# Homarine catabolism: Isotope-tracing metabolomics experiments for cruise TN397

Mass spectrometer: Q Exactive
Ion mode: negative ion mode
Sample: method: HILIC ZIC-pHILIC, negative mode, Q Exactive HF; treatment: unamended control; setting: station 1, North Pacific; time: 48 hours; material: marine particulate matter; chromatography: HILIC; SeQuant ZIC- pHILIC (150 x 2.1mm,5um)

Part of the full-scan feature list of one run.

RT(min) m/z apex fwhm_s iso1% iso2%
13.42 138.0663 3.1e5 47 - -
13.42 172.0621 2.2e5 41 - -
13.42 133.0397 2.1e5 28 - -
13.42 108.0385 1.7e5 25 - -
13.42 202.0730 1.6e5 46 - -
13.42 164.0458 1.5e5 38 - -
13.42 123.0189 1.4e5 41 - -
13.42 119.0604 1.4e5 43 - -
13.42 133.0590 1.4e5 42 - -
13.42 165.0774 1.4e5 27 - -
13.42 174.0666 1.2e5 45 - -
13.42 201.0777 1.2e5 35 - -
13.42 185.0826 1.1e5 37 - -
13.42 213.0890 9.6e4 15 - -
13.42 205.0727 8.8e4 46 - -
13.42 95.0603 8.5e4 51 - -
13.42 229.0842 7.8e4 30 - -
13.42 108.0444 7.1e4 12 - -
13.42 197.0828 5.8e4 13 - -
13.42 199.0620 5.7e4 49 - -
13.42 93.0194 5.7e4 32 - -
13.42 182.0465 5.6e4 45 - -
13.42 232.0839 4.9e4 8 - -
13.44 173.0461 1.7e5 45 - -
13.44 127.0502 1.1e5 41 - -
13.44 158.0351 7.4e4 59 - -
13.44 149.0347 6.5e4 43 - -
13.44 103.0290 6.0e4 20 - -
13.44 137.0710 5.8e4 27 - -
13.44 68.0242 5.8e4 6 - -
13.44 167.0568 5.0e4 95 - -
13.45 125.0346 2.6e5 47 - -
13.45 115.0026 8.7e4 29 - -
13.45 83.0319 4.5e4 6 - -
13.45 201.0888 3.9e4 10 - -
13.48 103.0025 3.9e5 11 - -
13.48 113.0345 1.7e5 27 - -
13.48 61.0361 9.6e4 36 - -
13.48 115.0057 7.1e4 42 - -
13.48 117.0910 6.2e4 90 - -
13.48 91.0389 6.1e4 15 - -
13.48 149.0712 4.4e4 6 - -
13.50 164.0569 5.4e4 8 - -
13.51 61.0270 9.9e4 23 - -
13.51 255.0999 5.6e4 19 - -
13.53 116.0243 2.7e5 18 - -
13.53 158.0464 1.2e5 19 - -
13.53 230.1047 6.1e4 15 - -
13.53 108.0322 5.5e4 44 - -
13.53 165.0408 5.4e4 8 - -
13.53 189.0413 4.4e4 8 - -
13.53 132.0295 4.4e4 16 - -
13.53 103.0389 3.9e4 13 - -
13.55 213.0735 7.6e4 9 - -
13.55 242.1046 4.5e4 8 - -
13.55 211.9121 3.8e4 7 - -
13.56 243.0998 6.0e4 45 - -
13.58 94.0035 1.7e5 34 - -
13.58 100.0392 1.3e5 18 - -
13.58 72.9919 1.3e5 33 - -
13.58 85.0395 6.7e4 68 - -
13.58 134.8936 4.2e4 12 - -
13.58 135.9700 3.8e4 14 - -
13.59 61.0368 6.2e4 9 - -
13.59 125.0710 5.7e4 13 - -
13.61 200.0937 1.1e5 35 - -
13.61 156.0558 1.0e5 14 - -
13.61 93.0276 7.8e4 37 - -
13.61 239.1054 6.8e4 60 - -
13.61 160.0701 6.4e4 20 - -
13.61 83.0320 6.1e4 5 - -
13.61 121.0590 5.7e4 18 - -
13.61 147.0555 5.5e4 67 - -
13.61 152.0820 5.3e4 10 - -
13.61 207.0881 5.3e4 5 - -
13.61 152.9854 4.9e4 9 - -
13.61 172.0702 4.7e4 38 - -
13.61 124.0092 4.7e4 8 - -
13.61 215.0095 4.4e4 24 - -
13.61 163.0698 4.3e4 17 - -
13.62 218.1045 4.0e4 9 - -
13.65 61.0012 3.2e5 7 - -
13.65 94.0399 9.8e4 18 - -
13.65 149.0540 7.1e4 46 - -
13.65 213.0890 6.7e4 9 - -
13.65 92.0130 3.8e4 11 - -
13.67 87.0076 1.7e5 262 - -
13.67 149.0824 4.2e4 15 - -
13.67 134.0544 3.9e4 9 - -
13.72 141.0006 7.6e4 93 - -
13.72 177.0410 6.4e4 13 - -
13.73 116.0342 7.1e4 80 - -
13.73 66.0166 5.6e4 6 - -
13.73 256.9467 5.2e4 12 - -
13.75 75.9934 2.3e5 104 - -
13.78 169.0974 4.3e4 15 - -
13.78 289.0333 4.1e4 7 - -
13.79 129.0910 1.1e5 30 - -
13.84 132.9833 4.5e5 119 - -
13.85 61.0270 1.0e5 29 - -
13.85 93.0002 4.8e4 11 - -
13.87 143.0354 6.1e4 19 - -
13.87 129.0547 6.0e4 42 - -
13.87 176.0571 4.3e4 11 - -
13.89 133.0397 1.2e5 15 - -
13.89 61.0037 9.5e4 21 - -
13.92 76.9868 3.0e5 10 - -
13.93 190.9742 1.4e5 68 - -
13.93 112.9982 1.4e5 48 - -
13.93 192.9719 8.0e4 63 - -
13.93 200.0574 3.8e4 9 - -
13.96 133.9841 1.3e5 67 - -
13.96 117.0199 5.4e4 12 - -
13.96 93.0195 5.2e4 33 - -
13.96 98.9728 5.0e4 38 - -
13.96 103.0388 4.0e4 6 - -
13.96 170.0465 3.9e4 8 - -
13.96 93.0447 3.9e4 25 - -
13.98 137.0459 9.7e4 9 - -
13.98 203.0934 5.6e4 8 - -
13.98 124.0585 5.4e4 6 - -
13.98 256.9465 5.2e4 28 - -
13.98 84.0443 4.2e4 10 - -
13.99 156.9423 5.4e4 61 - -
14.01 98.0236 2.4e5 31 - -
14.01 96.0555 1.7e5 5 - -
14.01 140.0456 1.3e5 6 - -
14.01 146.0351 1.1e5 6 - -
14.01 215.0095 4.0e4 32 - -
14.02 107.0433 4.1e5 27 - -
14.02 134.9809 1.4e5 112 - -
14.02 206.9520 1.3e5 61 - -
14.02 135.0302 1.0e5 11 - -
14.02 204.0885 4.4e4 12 - -
14.04 172.9761 9.3e4 67 - -
14.04 171.1383 3.9e4 27 - -
14.06 94.9631 4.3e4 19 - -
14.07 138.0186 7.3e4 100 - -
14.07 272.9244 4.3e4 23 - -
14.07 226.8959 4.0e4 12 - -
14.07 208.9496 3.9e4 20 - -
14.12 203.0932 6.8e4 6 - -
14.12 148.0620 6.4e4 24 - -
14.12 113.0233 4.4e4 31 - -
14.13 191.0569 6.4e4 8 - -
14.13 180.9574 4.0e4 19 - -
14.13 155.0354 3.9e4 7 - -
14.13 132.0193 3.9e4 17 - -
14.13 114.0550 3.8e4 18 - -
14.15 136.0506 4.5e5 15 12 -
14.15 142.0401 4.8e4 10 - -
14.16 237.1242 5.3e4 25 - -
14.18 213.0734 9.6e4 10 - -
14.21 200.9858 7.5e4 8 - -
14.21 92.0324 5.6e4 12 - -
14.21 115.0291 5.1e4 7 - -
14.23 61.0016 1.6e5 6 - -
14.24 91.0389 6.3e4 24 - -
14.24 196.0624 5.4e4 27 - -
14.24 176.0570 5.3e4 12 - -
14.24 205.0727 4.5e4 15 - -
14.27 259.0226 5.8e4 17 - -
14.33 223.0458 7.5e4 7 - -
14.35 148.9610 2.5e5 108 12 -
14.38 76.9902 3.1e5 144 - -
14.38 93.0002 4.5e4 27 - -
14.40 75.9934 2.6e5 40 - -
14.40 191.9750 6.0e4 36 - -
14.43 61.0013 3.2e5 6 - -
14.43 82.9598 5.8e4 12 - -
14.44 211.9122 5.2e4 8 - -
14.46 107.0370 4.6e4 8 - -
14.47 91.0209 2.3e5 213 - -
14.47 101.0596 2.0e5 11 - -
14.49 226.0541 2.8e5 214 - -
14.50 137.9398 3.6e5 4 - -
14.52 118.9409 3.6e5 5 - -
14.52 73.0283 3.2e5 69 - -
14.52 61.1155 3.0e5 16 - -
14.58 198.9185 3.2e5 6 - -
14.59 124.0616 3.5e5 4 - -
14.61 81.9519 4.5e5 20 - -
14.62 226.8957 4.5e5 17 - -
14.69 122.0349 3.8e5 6 - -
14.70 98.0235 4.0e5 9 - -
14.72 124.0629 3.4e5 7 - -
14.73 61.1154 4.1e5 21 - -
14.78 217.8972 2.7e5 12 - -
14.82 232.8742 3.5e5 16 - -
14.85 145.0510 4.6e5 10 - -
14.85 148.0507 4.2e5 8 - -
14.85 163.0616 2.9e5 10 - -
14.87 131.0353 3.4e5 10 - -
14.87 118.0401 3.2e5 12 - -
14.89 154.9647 2.6e5 7 - -
14.89 117.0183 1.9e5 13 - -
14.90 157.0510 2.9e5 10 - -
14.90 93.0334 2.8e5 338 - -
14.90 133.0510 2.6e5 7 - -
14.92 138.9367 2.9e5 18 - -
